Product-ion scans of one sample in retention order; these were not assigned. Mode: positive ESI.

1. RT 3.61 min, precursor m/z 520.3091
[386.185, 0.31]
[331.182, 0.26]
[233.170, 0.24]
[231.129, 0.23]
[218.102, 1.00]
[211.144, 0.35]
[199.181, 0.22]
[199.114, 0.35]
[166.083, 0.29]
[136.078, 0.26]
[129.102, 0.24]
[128.104, 0.21]
[120.079, 0.38]
[116.070, 0.46]

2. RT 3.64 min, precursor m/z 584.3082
[451.234, 0.41]
[359.180, 0.43]
[322.177, 0.38]
[294.179, 0.69]
[276.175, 0.60]
[233.155, 0.45]
[232.148, 0.49]
[229.150, 0.51]
[181.098, 1.00]
[166.050, 0.77]
[163.082, 0.39]
[137.057, 0.47]
[120.081, 0.44]
[116.069, 0.58]

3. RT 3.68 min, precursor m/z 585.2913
[585.290, 0.31]
[541.261, 0.11]
[296.166, 0.08]
[295.164, 0.20]
[251.137, 0.08]
[181.096, 0.07]
[167.052, 0.12]
[166.050, 1.00]
[148.040, 0.05]
[138.054, 0.18]
[126.055, 0.05]
[122.060, 0.09]
[120.080, 0.07]
[116.069, 0.04]

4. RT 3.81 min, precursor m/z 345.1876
[345.188, 0.66]
[274.171, 0.11]
[273.166, 1.00]
[154.017, 0.02]
[120.081, 0.03]

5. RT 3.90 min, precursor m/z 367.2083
[367.206, 1.00]
[365.195, 0.25]
[348.999, 0.13]
[251.153, 0.15]
[215.046, 0.12]
[211.147, 0.20]
[207.032, 0.13]
[179.023, 0.23]
[159.049, 0.13]
[156.028, 0.16]
[130.066, 0.24]
[112.111, 0.22]
[110.059, 0.15]
[109.102, 0.18]

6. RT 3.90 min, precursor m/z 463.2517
[463.249, 1.00]
[461.297, 0.06]
[393.228, 0.14]
[392.233, 0.15]
[391.229, 0.88]
[291.146, 0.06]
[233.163, 0.09]
[192.102, 0.15]
[188.069, 0.06]
[159.095, 0.07]
[156.077, 0.13]
[150.061, 0.06]
[120.081, 0.11]
[110.073, 0.08]

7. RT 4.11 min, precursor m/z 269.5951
[236.000, 0.22]
[218.996, 0.25]
[217.989, 0.32]
[200.982, 0.35]
[189.993, 0.24]
[177.056, 0.67]
[160.088, 0.23]
[145.028, 1.00]
[143.007, 0.24]
[136.050, 0.26]
[117.033, 0.31]
[105.070, 0.24]
[103.052, 0.24]
[89.040, 0.30]

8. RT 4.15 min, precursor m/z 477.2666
[477.268, 1.00]
[419.259, 0.06]
[406.251, 0.21]
[405.246, 0.92]
[370.198, 0.05]
[369.194, 0.05]
[352.184, 0.06]
[351.181, 0.09]
[333.173, 0.05]
[230.074, 0.05]
[229.076, 0.06]
[211.065, 0.09]
[187.144, 0.06]
[181.054, 0.06]

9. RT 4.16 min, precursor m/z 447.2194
[447.217, 1.00]
[387.072, 0.34]
[385.031, 0.13]
[376.198, 0.19]
[375.199, 0.56]
[369.068, 0.29]
[351.188, 0.12]
[333.179, 0.11]
[317.193, 0.15]
[275.172, 0.11]
[177.055, 0.11]
[121.100, 0.15]
[120.083, 0.15]
[116.073, 0.16]

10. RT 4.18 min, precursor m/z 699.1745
[699.171, 0.03]
[389.074, 0.03]
[388.077, 0.16]
[387.074, 0.72]
[371.071, 0.04]
[370.067, 0.23]
[369.063, 1.00]
[353.094, 0.04]
[326.183, 0.03]
[284.081, 0.03]
[233.152, 0.03]
[231.094, 0.03]
[173.131, 0.03]
[120.081, 0.03]

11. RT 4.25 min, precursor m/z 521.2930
[521.292, 1.00]
[519.319, 0.05]
[463.295, 0.05]
[450.279, 0.12]
[449.272, 0.52]
[440.238, 0.04]
[369.186, 0.04]
[333.165, 0.04]
[301.184, 0.05]
[293.208, 0.04]
[289.176, 0.04]
[269.101, 0.04]
[178.127, 0.04]
[161.128, 0.04]

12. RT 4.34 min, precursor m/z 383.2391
[383.238, 1.00]
[381.255, 0.28]
[381.225, 0.24]
[329.164, 0.13]
[313.200, 0.12]
[289.168, 0.14]
[239.122, 0.14]
[232.144, 0.13]
[180.099, 0.15]
[173.128, 0.13]
[170.098, 0.12]
[133.068, 0.12]
[116.066, 0.13]
[103.085, 0.12]

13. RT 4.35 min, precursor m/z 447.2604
[447.256, 0.76]
[445.254, 0.10]
[377.235, 0.10]
[376.237, 0.26]
[375.283, 0.05]
[375.234, 1.00]
[351.182, 0.05]
[317.195, 0.04]
[293.211, 0.05]
[287.156, 0.05]
[253.192, 0.04]
[145.031, 0.05]
[134.029, 0.06]
[128.072, 0.06]

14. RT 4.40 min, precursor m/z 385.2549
[385.256, 1.00]
[383.239, 0.72]
[366.225, 0.14]
[352.280, 0.14]
[287.195, 0.14]
[259.083, 0.14]
[244.083, 0.16]
[209.059, 0.15]
[207.111, 0.18]
[137.059, 0.14]
[131.084, 0.16]
[107.084, 0.26]
[101.024, 0.14]
[95.080, 0.13]

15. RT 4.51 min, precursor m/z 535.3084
[535.307, 1.00]
[533.374, 0.08]
[533.337, 0.05]
[477.309, 0.03]
[465.295, 0.05]
[464.292, 0.13]
[463.286, 0.57]
[405.245, 0.03]
[319.185, 0.03]
[255.113, 0.04]
[209.108, 0.04]
[151.059, 0.03]
[149.058, 0.03]
[137.058, 0.05]

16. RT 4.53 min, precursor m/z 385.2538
[385.255, 1.00]
[383.276, 0.28]
[383.235, 0.60]
[351.081, 0.16]
[308.064, 0.15]
[265.194, 0.13]
[247.076, 0.16]
[237.056, 0.20]
[212.129, 0.14]
[191.140, 0.16]
[185.130, 0.15]
[173.095, 0.14]
[151.115, 0.15]
[116.072, 0.14]

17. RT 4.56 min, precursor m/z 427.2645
[427.264, 1.00]
[425.318, 0.12]
[425.249, 0.13]
[424.322, 0.10]
[304.143, 0.10]
[253.190, 0.11]
[183.116, 0.09]
[159.116, 0.16]
[145.100, 0.10]
[144.094, 0.11]
[137.061, 0.13]
[121.102, 0.10]
[119.084, 0.10]
[97.069, 0.10]

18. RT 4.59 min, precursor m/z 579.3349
[579.334, 1.00]
[577.341, 0.06]
[576.349, 0.06]
[564.198, 0.05]
[508.314, 0.08]
[507.312, 0.43]
[443.200, 0.06]
[357.095, 0.06]
[234.148, 0.05]
[229.083, 0.05]
[214.086, 0.06]
[177.055, 0.07]
[136.075, 0.06]
[116.072, 0.09]

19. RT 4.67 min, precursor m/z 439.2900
[437.293, 0.60]
[393.197, 0.24]
[352.078, 0.28]
[351.087, 0.62]
[308.068, 0.48]
[185.096, 0.25]
[178.057, 0.41]
[177.055, 0.58]
[145.027, 0.47]
[137.060, 0.76]
[135.114, 0.19]
[131.089, 0.19]
[131.069, 1.00]
[103.074, 0.22]

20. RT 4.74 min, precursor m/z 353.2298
[353.228, 1.00]
[351.182, 0.13]
[287.113, 0.08]
[269.109, 0.09]
[241.192, 0.09]
[230.072, 0.10]
[161.134, 0.14]
[159.118, 0.09]
[145.100, 0.13]
[135.119, 0.11]
[133.098, 0.11]
[131.083, 0.09]
[121.106, 0.10]
[107.088, 0.16]

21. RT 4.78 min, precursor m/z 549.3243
[549.324, 1.00]
[547.359, 0.15]
[547.311, 0.08]
[529.318, 0.04]
[491.317, 0.03]
[479.309, 0.03]
[478.306, 0.12]
[477.303, 0.42]
[263.133, 0.03]
[180.100, 0.03]
[177.056, 0.03]
[145.028, 0.03]
[137.060, 0.04]
[116.074, 0.04]

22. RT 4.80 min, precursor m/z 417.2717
[417.273, 1.00]
[399.255, 0.12]
[373.207, 0.08]
[372.224, 0.08]
[313.152, 0.15]
[247.133, 0.08]
[230.120, 0.10]
[187.077, 0.10]
[149.092, 0.07]
[145.099, 0.08]
[131.086, 0.07]
[128.063, 0.07]
[107.083, 0.09]
[95.084, 0.08]

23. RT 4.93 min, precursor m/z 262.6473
[241.127, 0.46]
[232.122, 1.00]
[223.117, 0.96]
[214.111, 1.00]
[205.105, 0.50]
[199.148, 0.33]
[196.101, 0.36]
[185.131, 0.54]
[182.098, 0.36]
[181.051, 0.38]
[177.093, 0.39]
[171.115, 0.38]
[146.064, 0.48]
[131.084, 0.34]

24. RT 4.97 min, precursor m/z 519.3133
[519.313, 1.00]
[449.297, 0.04]
[448.296, 0.22]
[447.293, 0.82]
[389.252, 0.04]
[328.199, 0.05]
[227.153, 0.04]
[215.117, 0.09]
[200.143, 0.05]
[199.084, 0.03]
[197.127, 0.05]
[197.112, 0.05]
[171.092, 0.03]
[86.096, 0.04]

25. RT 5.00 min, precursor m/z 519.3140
[519.314, 1.00]
[517.349, 0.02]
[449.298, 0.04]
[448.294, 0.20]
[447.292, 0.74]

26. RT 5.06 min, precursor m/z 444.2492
[444.245, 0.13]
[429.225, 0.06]
[400.220, 0.08]
[355.258, 0.07]
[253.187, 0.10]
[252.178, 0.10]
[251.173, 0.47]
[207.149, 0.33]
[175.111, 0.07]
[140.107, 0.15]
[139.092, 0.08]
[138.091, 1.00]
[122.060, 0.22]
[96.083, 0.06]

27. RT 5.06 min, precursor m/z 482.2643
[428.295, 0.18]
[354.203, 0.15]
[353.197, 0.44]
[336.194, 0.20]
[335.189, 0.61]
[317.179, 0.28]
[289.189, 0.75]
[245.162, 0.36]
[188.142, 0.50]
[177.109, 0.17]
[176.106, 1.00]
[160.111, 0.18]
[158.096, 0.53]
[86.098, 0.16]

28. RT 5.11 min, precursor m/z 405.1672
[354.247, 0.19]
[353.245, 0.54]
[341.204, 1.00]
[335.234, 0.24]
[324.198, 0.34]
[323.195, 0.50]
[201.164, 0.19]
[159.118, 0.23]
[147.116, 0.36]
[147.074, 0.22]
[146.094, 0.19]
[121.100, 0.19]
[109.099, 0.23]
[107.085, 0.25]

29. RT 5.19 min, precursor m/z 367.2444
[367.246, 1.00]
[365.230, 0.24]
[349.317, 0.16]
[333.295, 0.13]
[332.291, 0.55]
[240.231, 0.15]
[234.150, 0.16]
[220.104, 0.13]
[204.177, 0.18]
[199.145, 0.15]
[197.997, 0.16]
[163.108, 0.15]
[98.108, 0.13]
[91.053, 0.19]

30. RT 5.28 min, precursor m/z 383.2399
[383.240, 1.00]
[367.329, 0.23]
[363.299, 0.23]
[351.305, 0.12]
[350.304, 0.36]
[346.273, 0.25]
[292.224, 0.10]
[275.197, 0.10]
[163.112, 0.10]
[163.076, 0.14]
[151.077, 0.20]
[149.095, 0.14]
[135.083, 0.15]
[119.084, 0.12]

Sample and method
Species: Mus musculus
Acquired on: maXis
Material: feces
Method: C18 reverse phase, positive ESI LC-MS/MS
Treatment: 2FL in drinking water
Time: day of treatment: d1
Treatment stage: Treatment
Accession: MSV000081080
